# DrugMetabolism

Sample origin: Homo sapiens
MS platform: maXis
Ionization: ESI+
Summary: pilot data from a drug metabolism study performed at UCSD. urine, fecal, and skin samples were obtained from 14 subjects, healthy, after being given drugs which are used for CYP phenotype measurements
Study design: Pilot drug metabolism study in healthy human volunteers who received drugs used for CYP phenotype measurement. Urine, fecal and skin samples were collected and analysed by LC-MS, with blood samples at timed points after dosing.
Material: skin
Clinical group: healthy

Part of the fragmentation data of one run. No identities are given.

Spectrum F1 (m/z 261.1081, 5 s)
Vs, > 70 %: 261.1089
M, 10–30 %: 177.9530
W, ≤ 10 %: 251.0832 186.9753

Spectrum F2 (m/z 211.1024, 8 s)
Vs, > 70 %: 149.0548
M, 10–30 %: 105.0278
W, ≤ 10 %: 193.1197 193.0841 176.9724 176.0687 150.0585 143.9986 137.0521

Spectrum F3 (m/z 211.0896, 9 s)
Vs, > 70 %: 149.0561
M, 10–30 %: 150.0597 105.0271
W, ≤ 10 %: 204.9709 200.0701 199.0960 197.0041 192.0984 169.0116 168.9226 136.1176 81.0648

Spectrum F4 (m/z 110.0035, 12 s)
Vs, > 70 %: 86.9857 82.0075
S, 30–70 %: 110.0023 104.9974 100.0189
M, 10–30 %: 96.9830 87.9884 83.0099
W, ≤ 10 %: 105.9980 104.9712 102.0233 101.0191 98.0060

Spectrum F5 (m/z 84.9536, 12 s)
Vs, > 70 %: 84.9537
W, ≤ 10 %: 84.0619

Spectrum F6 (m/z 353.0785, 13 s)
Vs, > 70 %: 272.0634
S, 30–70 %: 264.0735
M, 10–30 %: 281.0597 279.0268 273.0696 265.0181 263.0547 242.0489 240.9968 234.9591 221.0260 218.9393 216.9494 191.0352

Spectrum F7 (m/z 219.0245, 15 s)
Vs, > 70 %: 219.0258
M, 10–30 %: 209.0424 201.0831 200.0395 191.0368
W, ≤ 10 %: 200.1194 186.0728 183.0509 174.1121 174.0698 172.0917 160.0516 159.0752 133.0357

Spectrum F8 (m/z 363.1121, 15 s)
Vs, > 70 %: 273.0801 272.0639
S, 30–70 %: 203.0476 200.0419 192.0554
M, 10–30 %: 290.0746 281.0683 275.0708 274.0787 264.0733 263.0576 183.0463 182.0766 127.0338

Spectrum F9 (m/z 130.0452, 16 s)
Vs, > 70 %: 130.0451
S, 30–70 %: 112.0809 84.0383
W, ≤ 10 %: 119.0214 111.0876 109.9928 102.0528 97.0196 85.0233 84.0719

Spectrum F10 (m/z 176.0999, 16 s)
Vs, > 70 %: 159.0725
M, 10–30 %: 113.0669
W, ≤ 10 %: 173.0226 168.0419 160.0762 146.0183 142.0495 130.9954 130.0874 128.0663 116.0615 115.0827 114.0696 114.0508

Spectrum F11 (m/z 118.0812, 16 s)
Vs, > 70 %: 118.0815
W, ≤ 10 %: 113.0136 100.0739 100.0331

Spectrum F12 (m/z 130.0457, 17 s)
Vs, > 70 %: 130.0456
S, 30–70 %: 84.0378
M, 10–30 %: 112.0818
W, ≤ 10 %: 128.0157 113.0889 113.0592 102.0093 97.9892 96.9954 96.9831 88.9477 87.0378 85.0206 81.0264

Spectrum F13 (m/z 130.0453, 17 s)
Vs, > 70 %: 130.0457
M, 10–30 %: 112.0805 84.0381
W, ≤ 10 %: 126.9413 113.0868 112.1127 110.0129 102.0475 85.0242 84.0750

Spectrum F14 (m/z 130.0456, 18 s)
Vs, > 70 %: 130.0453
S, 30–70 %: 112.0807 84.0377
W, ≤ 10 %: 127.0220 124.9704 122.0084 113.0981 113.0828 111.0390 110.9934 102.0828 102.0612 84.9537 84.0733

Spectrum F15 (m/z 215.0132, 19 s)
Vs, > 70 %: 215.0136
S, 30–70 %: 196.0596 184.0551
M, 10–30 %: 208.2621 178.0823 170.0432 168.9951 167.0518 157.0267 152.0668 148.0177 128.0333 126.0499 110.0486

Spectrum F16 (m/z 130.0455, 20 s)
Vs, > 70 %: 130.0456
S, 30–70 %: 84.0380
W, ≤ 10 %: 112.0835 102.0504 85.0397

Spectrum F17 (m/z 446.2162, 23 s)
Vs, > 70 %: 132.0976
M, 10–30 %: 149.0566 86.0909
W, ≤ 10 %: 389.1079 377.0616 337.1043 332.9868 331.1666 229.0346 214.0688 202.0950 182.0809 134.1044 87.0965

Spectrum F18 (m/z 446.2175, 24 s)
Vs, > 70 %: 132.0982
M, 10–30 %: 149.0560 86.0897
W, ≤ 10 %: 389.0925 384.1761 337.1011 239.0595 234.0786 233.0815 182.0907 152.0566 133.1011 130.0910 126.0506

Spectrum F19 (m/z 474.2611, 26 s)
Vs, > 70 %: 132.0971
S, 30–70 %: 163.0698
M, 10–30 %: 338.1126 261.1079 86.0896
W, ≤ 10 %: 414.0468 409.0852 381.0554 377.0270 362.9486 284.0748 265.1369 209.0001 127.0385

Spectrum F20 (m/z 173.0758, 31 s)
Vs, > 70 %: 173.0759
M, 10–30 %: 154.9971
W, ≤ 10 %: 165.0397 162.0536 161.0447 155.0786 154.0488 149.0242 143.9922 141.0090 139.0159 131.9408 126.0503 102.9658

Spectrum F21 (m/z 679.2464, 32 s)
Vs, > 70 %: 365.1336
S, 30–70 %: 337.1042
M, 10–30 %: 366.1429
W, ≤ 10 %: 584.1855 497.1783 467.9102 448.9236 367.1497 349.1714 338.1100 329.8716 252.0456 185.0466 157.0480

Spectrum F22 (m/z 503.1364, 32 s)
Vs, > 70 %: 503.1422
M, 10–30 %: 342.0936 341.0835
W, ≤ 10 %: 369.0359 345.0880 337.1083 293.0727 278.0474 271.0038 221.0511 180.8904 175.0943 163.0565 160.0710

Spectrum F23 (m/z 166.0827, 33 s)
Vs, > 70 %: 120.0757
S, 30–70 %: 166.0822
M, 10–30 %: 146.0355 121.0808
W, ≤ 10 %: 150.0152 145.0154 139.0575 107.0427 105.0308 100.9897 99.0408 84.9550

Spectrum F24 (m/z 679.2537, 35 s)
Vs, > 70 %: 365.1341
S, 30–70 %: 337.1067
M, 10–30 %: 366.1403
W, ≤ 10 %: 500.6037 441.9798 438.8957 408.4380 394.4773 380.9590 365.0700 342.0431 338.1094 199.0537 197.0738

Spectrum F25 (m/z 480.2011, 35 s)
Vs, > 70 %: 166.0833
M, 10–30 %: 337.0849 167.0813 157.0425 127.0343 120.0760
W, ≤ 10 %: 414.0093 364.1751 341.0703 317.0521 283.0893 224.0921 167.1044 164.9142

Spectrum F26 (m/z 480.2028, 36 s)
Vs, > 70 %: 166.0825
S, 30–70 %: 337.1053
W, ≤ 10 %: 452.9668 360.8403 359.1015 338.1076 309.0831 272.0538 268.1543 262.0357 193.0481 167.0903 120.0695 107.0458

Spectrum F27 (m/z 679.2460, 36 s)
Vs, > 70 %: 365.1347
S, 30–70 %: 366.1401 337.1061
W, ≤ 10 %: 583.2184 476.0733 439.0640 366.2078 365.1801 362.9438 340.3330 338.1020 311.0296 306.8598 203.0312

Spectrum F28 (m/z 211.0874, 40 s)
Vs, > 70 %: 149.0578
S, 30–70 %: 105.0301
W, ≤ 10 %: 211.0875 187.0066 169.0578 165.0521 164.9789 153.1196 151.0635 150.0599 148.0194 121.0339 89.0540

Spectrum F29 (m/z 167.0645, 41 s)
Vs, > 70 %: 120.0757
S, 30–70 %: 167.0638
M, 10–30 %: 121.0806
W, ≤ 10 %: 150.0542 149.0599 131.0423 108.0476 99.9937

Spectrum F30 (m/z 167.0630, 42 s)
Vs, > 70 %: 167.0642 120.0765
M, 10–30 %: 151.0405 149.0549
W, ≤ 10 %: 152.0925 149.0949 148.0705 145.0145 143.9914 123.0414 121.0986 121.0752 84.9543

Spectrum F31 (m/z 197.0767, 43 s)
Vs, > 70 %: 197.0751
M, 10–30 %: 178.0928 175.0620 165.0496 154.9256 152.0381 136.9271 98.9775
W, ≤ 10 %: 179.1037 175.0215 173.9793 170.0478 151.0353 96.0447

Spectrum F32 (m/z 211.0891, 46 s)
Vs, > 70 %: 149.0560
S, 30–70 %: 105.0269
W, ≤ 10 %: 211.0881 195.1234 192.1153 183.0699 172.9523 160.9861 153.0787 150.0509 146.0911 143.9922 123.0408 115.0365

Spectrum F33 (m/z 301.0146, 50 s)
Vs, > 70 %: 221.0589
S, 30–70 %: 157.0804
M, 10–30 %: 301.0111 269.0296 223.0505 222.0668 186.0852 185.0796 167.0633
W, ≤ 10 %: 283.0492 267.0804 176.0998 151.0371 115.0346

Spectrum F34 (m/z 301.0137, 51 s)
Vs, > 70 %: 221.0571
M, 10–30 %: 222.0611 186.0912
W, ≤ 10 %: 301.0168 299.1135 270.0611 241.0326 233.0834 223.0602 223.0272 202.1046 169.0500 163.0723 157.0758

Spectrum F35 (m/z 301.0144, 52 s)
Vs, > 70 %: 221.0558
S, 30–70 %: 301.0125 222.0586 186.0895
M, 10–30 %: 223.0556 157.0810
W, ≤ 10 %: 299.1080 240.1678 219.0390 191.0783 175.0032 166.0811 162.0764 83.0425

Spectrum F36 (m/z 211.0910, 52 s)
Vs, > 70 %: 149.0543
M, 10–30 %: 211.0889 167.0661 150.0539
W, ≤ 10 %: 201.9482 193.0838 191.0589 171.0274 165.0527 161.0165 149.0309 105.0277

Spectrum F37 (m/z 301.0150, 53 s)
Vs, > 70 %: 221.0567
M, 10–30 %: 301.0130 223.0594 222.0565 186.0856
W, ≤ 10 %: 299.1529 299.1197 276.9830 270.0591 237.0764 224.0579 185.0816 108.0472 105.0322

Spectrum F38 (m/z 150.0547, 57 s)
Vs, > 70 %: 105.0275
S, 30–70 %: 140.0341 137.0429 127.0531
M, 10–30 %: 131.9971 123.0402 89.0563

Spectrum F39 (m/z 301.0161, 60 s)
Vs, > 70 %: 221.0563
M, 10–30 %: 301.0116 223.0568 222.0624 186.0863
W, ≤ 10 %: 290.1087 233.1461 228.0895 209.0783 204.0330 187.0912 185.0790 163.0369 157.0740

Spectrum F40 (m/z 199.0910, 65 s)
Vs, > 70 %: 199.0917
M, 10–30 %: 181.0869 163.0669 151.0216
W, ≤ 10 %: 193.0203 176.0120 169.9412 160.9856 158.9616 157.9347 152.0643 141.0486 128.9462 95.0780

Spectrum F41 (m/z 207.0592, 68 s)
Vs, > 70 %: 207.0605
M, 10–30 %: 105.0301
W, ≤ 10 %: 178.0511 173.0966 171.0551 149.0910 149.0490 85.0958

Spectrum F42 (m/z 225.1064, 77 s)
Vs, > 70 %: 225.1087
M, 10–30 %: 141.9484
W, ≤ 10 %: 207.1235 205.0368 191.0412 182.9507 181.0424 180.0273 145.9716 138.0479 136.9013 136.0469 116.9616 83.0167

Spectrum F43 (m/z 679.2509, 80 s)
Vs, > 70 %: 365.1351
S, 30–70 %: 337.1044
M, 10–30 %: 366.1433 338.1114
W, ≤ 10 %: 675.8071 622.0729 529.5135 515.1387 469.0434 462.0166 451.0337 367.1549 362.0286 227.0757

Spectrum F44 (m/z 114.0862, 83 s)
Vs, > 70 %: 114.0857
M, 10–30 %: 90.9413
W, ≤ 10 %: 95.0445

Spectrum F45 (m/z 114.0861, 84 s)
Vs, > 70 %: 114.0864
W, ≤ 10 %: 101.9334 100.9373 95.0440 90.9412 85.0536

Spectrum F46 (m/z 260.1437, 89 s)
Vs, > 70 %: 180.0869
S, 30–70 %: 171.0835 143.1022
M, 10–30 %: 217.0744 199.0568 132.0957 125.0918 107.0797 86.0922
W, ≤ 10 %: 244.1121 184.0350 183.0641 111.0725 87.1117

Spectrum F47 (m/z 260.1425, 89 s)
Vs, > 70 %: 180.0871 171.0813
S, 30–70 %: 143.1037
M, 10–30 %: 243.0277 181.0845 125.0902
W, ≤ 10 %: 235.0896 231.0705 225.1086 182.0824 162.0745 145.0609 132.0957 97.0943

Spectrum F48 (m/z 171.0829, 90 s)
Vs, > 70 %: 171.0826
M, 10–30 %: 153.0907 144.0581
W, ≤ 10 %: 165.0080 162.0762 143.1058 135.0598 127.0461 124.9821 110.0573 84.9507

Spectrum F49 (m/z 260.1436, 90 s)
Vs, > 70 %: 180.0883
S, 30–70 %: 171.0824 143.1036
M, 10–30 %: 199.0751 132.0972 125.0921 86.0899
W, ≤ 10 %: 231.0739 197.1395 192.0962 181.0959 176.9849 120.9783 120.9541

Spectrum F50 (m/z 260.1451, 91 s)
Vs, > 70 %: 180.0880
S, 30–70 %: 171.0842
M, 10–30 %: 235.0832 231.0791 199.0594 162.0756 143.1014 125.0938
W, ≤ 10 %: 241.0416 233.1274 188.0282 183.0195 172.0869 141.0036

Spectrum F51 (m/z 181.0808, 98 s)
Vs, > 70 %: 181.0802
M, 10–30 %: 159.9695
W, ≤ 10 %: 171.0803 165.0874 163.0812 162.0718 158.0564 157.9700 153.0557 149.0061 141.9534 134.9967 133.9423 123.0374

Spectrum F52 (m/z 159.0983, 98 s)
Vs, > 70 %: 141.0894
S, 30–70 %: 97.0572
M, 10–30 %: 150.0794 149.0559 141.0607 125.0366 124.9937 100.9454
W, ≤ 10 %: 135.9440 124.9760 123.0769 99.0738

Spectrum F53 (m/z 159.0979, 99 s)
Vs, > 70 %: 141.0865
M, 10–30 %: 125.0004 97.0597
W, ≤ 10 %: 142.0874 140.0537 128.9496 123.0748 95.0790 81.0540 79.0404

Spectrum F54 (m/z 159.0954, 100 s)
Vs, > 70 %: 141.0889
M, 10–30 %: 159.0927 123.0775 106.9874 97.0608
W, ≤ 10 %: 146.9576 142.0924 135.9385 127.0494 113.9598 98.9556 95.0823 81.0621

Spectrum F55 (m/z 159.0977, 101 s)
Vs, > 70 %: 141.0857
S, 30–70 %: 97.0626
M, 10–30 %: 146.9625 142.0938 124.9989 113.0932 106.9852
W, ≤ 10 %: 157.0522 132.0348 128.9479 123.0662 119.0960 99.0770 95.0775

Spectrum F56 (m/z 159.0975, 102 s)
Vs, > 70 %: 141.0854
M, 10–30 %: 159.1000 142.0888 106.9828 97.0590
W, ≤ 10 %: 146.0409 145.9340 138.0421 128.9448 123.0733 113.0899 95.0378

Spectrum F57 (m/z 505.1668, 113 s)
Vs, > 70 %: 505.1692
S, 30–70 %: 337.1001
W, ≤ 10 %: 470.9663 416.9718 375.1704 354.0156 334.0811 289.0027 285.0728 215.0170 195.0292 181.0504 163.0547 118.0791

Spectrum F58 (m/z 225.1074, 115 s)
Vs, > 70 %: 225.1072
W, ≤ 10 %: 221.9665 219.9228 209.0654 207.0575 194.9951 185.0318 182.9920 177.9788 154.9281 139.0053 127.1072 123.0763 113.9576

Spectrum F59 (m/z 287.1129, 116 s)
Vs, > 70 %: 287.1096
M, 10–30 %: 137.0612
W, ≤ 10 %: 285.1268 273.0555 269.0600 253.1001 245.0621 231.0803 229.0562 223.0566 216.0257 209.0850 155.0679 116.0662

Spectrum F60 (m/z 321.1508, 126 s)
Vs, > 70 %: 321.1511
S, 30–70 %: 303.1394
W, ≤ 10 %: 319.1673 319.1293 305.1463 304.1472 303.0895 249.1914 242.1502 225.1075 184.1055 182.0690 176.9928 167.1002
